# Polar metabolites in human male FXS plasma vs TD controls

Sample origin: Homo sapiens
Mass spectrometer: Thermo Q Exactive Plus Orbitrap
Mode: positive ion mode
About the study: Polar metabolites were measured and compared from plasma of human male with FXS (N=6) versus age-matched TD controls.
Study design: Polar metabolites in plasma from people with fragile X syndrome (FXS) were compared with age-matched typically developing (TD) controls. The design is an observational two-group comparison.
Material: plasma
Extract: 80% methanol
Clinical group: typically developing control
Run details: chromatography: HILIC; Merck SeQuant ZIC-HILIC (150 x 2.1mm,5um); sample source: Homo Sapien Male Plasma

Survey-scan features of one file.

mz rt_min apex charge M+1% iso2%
267.195 2.00 1.3e5 - - -
717.589 2.00 1.3e5 - - -
498.378 2.00 1.1e5 - - -
147.080 2.00 1.1e5 - - -
163.111 2.00 9.8e4 - - -
798.629 2.00 8.9e4 - - -
370.354 2.00 7.8e4 - - -
796.524 2.02 2.7e5 - - -
812.670 2.02 2.4e5 - - -
232.136 2.02 2.2e5 - - -
209.059 2.02 2.1e5 - - -
283.117 2.02 1.8e5 - - -
121.101 2.02 1.7e5 - - -
195.138 2.02 1.6e5 - - -
809.650 2.02 1.6e5 - - -
674.529 2.02 1.5e5 - - -
281.101 2.02 1.4e5 - - -
211.132 2.02 1.1e5 - - -
110.071 2.02 1.1e5 - - -
179.106 2.02 9.3e4 - - -
183.078 2.04 4.5e5 - - -
315.133 2.04 4.3e5 - - -
123.080 2.04 3.1e5 - - -
316.211 2.04 2.8e5 - - -
111.081 2.04 1.5e5 - - -
77.950 2.04 1.3e5 - - -
181.122 2.04 9.8e4 - - -
155.106 2.04 9.6e4 - - -
288.253 2.07 4.4e5 - - -
518.493 2.07 3.3e5 - - -
312.159 2.07 3.1e5 - - -
218.121 2.07 2.5e5 - - -
647.511 2.07 2.2e5 - - -
172.169 2.07 2.0e5 - - -
228.195 2.07 1.9e5 - - -
401.159 2.07 1.8e5 - - -
277.199 2.07 1.3e5 - - -
332.279 2.07 1.2e5 - - -
167.106 2.07 1.2e5 - - -
403.174 2.07 1.1e5 - - -
153.091 2.07 1.1e5 - - -
78.286 2.07 9.6e4 - - -
293.138 2.09 4.6e5 - - -
673.527 2.09 4.1e5 - - -
369.351 2.09 2.7e5 - - -
492.477 2.09 2.4e5 - - -
78.174 2.09 2.3e5 - - -
757.619 2.09 2.3e5 - - -
774.562 2.09 1.1e5 - - -
528.308 2.09 1.1e5 - - -
75.060 2.09 9.8e4 - - -
720.588 2.09 7.0e4 - - -
731.604 2.12 4.7e5 1 46 -
548.370 2.12 4.5e5 1 41 -
550.386 2.12 2.9e5 1 41 -
97.065 2.12 2.2e5 - - -
552.401 2.12 2.0e5 - - -
115.075 2.12 1.0e5 - - -
603.291 2.12 9.2e4 - - -
169.086 2.12 9.0e4 - - -
98.984 2.14 4.1e5 - - -
572.370 2.14 2.5e5 - - -
428.373 2.14 1.9e5 - - -
500.275 2.14 1.8e5 - - -
799.667 2.14 1.6e5 - - -
399.357 2.14 1.1e5 - - -
772.616 2.14 9.6e4 - - -
197.117 2.14 8.7e4 - - -
131.091 2.14 7.5e4 - - -
426.357 2.16 4.5e5 1 32 -
140.011 2.16 1.6e5 - - -
218.154 2.16 1.5e5 - - -
476.277 2.16 1.3e5 - - -
200.184 2.16 1.3e5 - - -
277.061 2.16 1.2e5 - - -
566.321 2.16 1.0e5 - - -
258.279 2.16 9.5e4 - - -
534.295 2.19 4.8e5 - - -
558.295 2.19 3.4e5 - - -
289.118 2.19 2.3e5 - - -
130.083 2.19 2.1e5 - - -
504.344 2.19 1.2e5 - - -
398.325 2.19 8.8e4 - - -
478.327 2.21 3.8e5 1 48 -
124.084 2.21 3.5e5 - - -
759.633 2.21 3.1e5 - - -
476.306 2.21 2.2e5 - - -
90.066 2.21 1.3e5 - - -
495.984 2.21 1.2e5 - - -
101.060 2.21 1.1e5 - - -
124.334 2.21 9.3e4 - - -
787.663 2.23 3.4e5 1 52 -
506.359 2.23 2.1e5 - - -
360.201 2.23 1.7e5 - - -
120.081 2.23 9.1e4 - - -
508.340 2.26 4.0e5 - - -
370.295 2.26 3.8e5 1 21 -
991.670 2.26 3.4e5 1 69 -
371.326 2.26 3.0e5 - - -
814.685 2.26 2.7e5 - - -
801.682 2.26 1.8e5 - - -
583.254 2.26 1.6e5 - - -
274.273 2.26 1.5e5 - - -
358.294 2.26 1.4e5 - - -
490.206 2.28 3.8e5 1 33 -
432.279 2.28 2.3e5 - - -
333.144 2.28 2.1e5 - - -
598.316 2.28 2.0e5 - - -
540.365 2.28 1.9e5 - - -
190.089 2.28 1.5e5 - - -
160.079 2.28 1.3e5 - - -
773.652 2.28 1.2e5 - - -
464.217 2.28 1.1e5 - - -
800.670 2.28 1.1e5 - - -
90.066 2.28 8.2e4 - - -
388.253 2.30 3.2e5 - - -
574.317 2.30 2.8e5 1 42 -
244.190 2.30 2.7e5 - - -
584.261 2.30 2.2e5 - - -
304.248 2.30 2.1e5 - - -
301.285 2.30 1.8e5 - - -
223.119 2.30 1.7e5 - - -
562.343 2.30 1.2e5 - - -
156.138 2.30 1.1e5 - - -
116.143 2.30 8.5e4 - - -
356.279 2.33 3.9e5 - - -
240.232 2.33 3.7e5 - - -
366.263 2.33 1.7e5 - - -
165.031 2.33 1.3e5 - - -
344.227 2.35 4.5e5 - - -
417.154 2.35 2.3e5 - - -
440.276 2.35 2.1e5 - - -
815.695 2.35 1.7e5 - - -
536.334 2.35 1.3e5 - - -
472.302 2.35 1.2e5 - - -
495.378 2.35 1.1e5 - - -
365.206 2.35 1.1e5 - - -
546.524 2.35 9.5e4 - - -
151.096 2.35 9.2e4 - - -
184.060 2.38 3.7e5 - - -
340.248 2.38 3.7e5 - - -
245.186 2.38 2.0e5 - - -
330.263 2.38 1.3e5 - - -
135.117 2.38 1.2e5 - - -
593.333 2.38 1.1e5 - - -
458.348 2.38 1.1e5 - - -
363.216 2.38 8.9e4 - - -
186.112 2.38 7.8e4 - - -
576.571 2.38 7.2e4 - - -
106.053 2.38 7.0e4 - - -
456.331 2.40 4.5e5 - - -
464.191 2.40 4.3e5 - - -
300.200 2.40 4.0e5 - - -
283.175 2.40 3.1e5 - - -
221.169 2.40 2.9e5 - - -
342.336 2.40 2.8e5 - - -
146.063 2.40 2.7e5 - - -
386.289 2.40 1.7e5 - - -
384.274 2.40 1.7e5 - - -
153.127 2.40 1.6e5 - - -
180.102 2.40 1.5e5 - - -
183.101 2.40 9.8e4 - - -
216.067 2.40 9.8e4 - - -
313.175 2.40 9.6e4 - - -
169.133 2.40 9.4e4 - - -
158.117 2.40 8.7e4 - - -
430.295 2.42 4.6e5 - - -
194.081 2.42 4.1e5 - - -
338.232 2.42 4.0e5 - - -
448.305 2.42 3.8e5 - - -
302.214 2.42 3.7e5 - - -
476.191 2.42 2.9e5 - - -
306.263 2.42 2.7e5 - - -
380.255 2.42 2.5e5 - - -
375.202 2.42 2.4e5 - - -
601.265 2.42 1.9e5 - - -
257.149 2.42 1.9e5 - - -
192.159 2.42 1.8e5 - - -
412.284 2.42 1.7e5 - - -
366.336 2.42 1.5e5 - - -
208.096 2.42 1.4e5 - - -
453.343 2.42 1.4e5 - - -
304.157 2.42 1.2e5 - - -
212.020 2.42 1.2e5 - - -
196.084 2.42 1.2e5 - - -
128.107 2.42 1.2e5 - - -
169.086 2.42 9.3e4 - - -
245.149 2.42 9.1e4 - - -
274.164 2.42 8.9e4 - - -
400.243 2.42 8.8e4 - - -
133.101 2.42 8.6e4 - - -
185.201 2.42 6.9e4 - - -
358.258 2.45 4.0e5 - - -
300.216 2.45 2.7e5 - - -
204.138 2.45 2.2e5 - - -
402.212 2.45 2.1e5 - - -
797.527 2.45 1.4e5 - - -
243.134 2.45 1.4e5 - - -
154.086 2.45 1.3e5 - - -
336.216 2.45 1.1e5 - - -
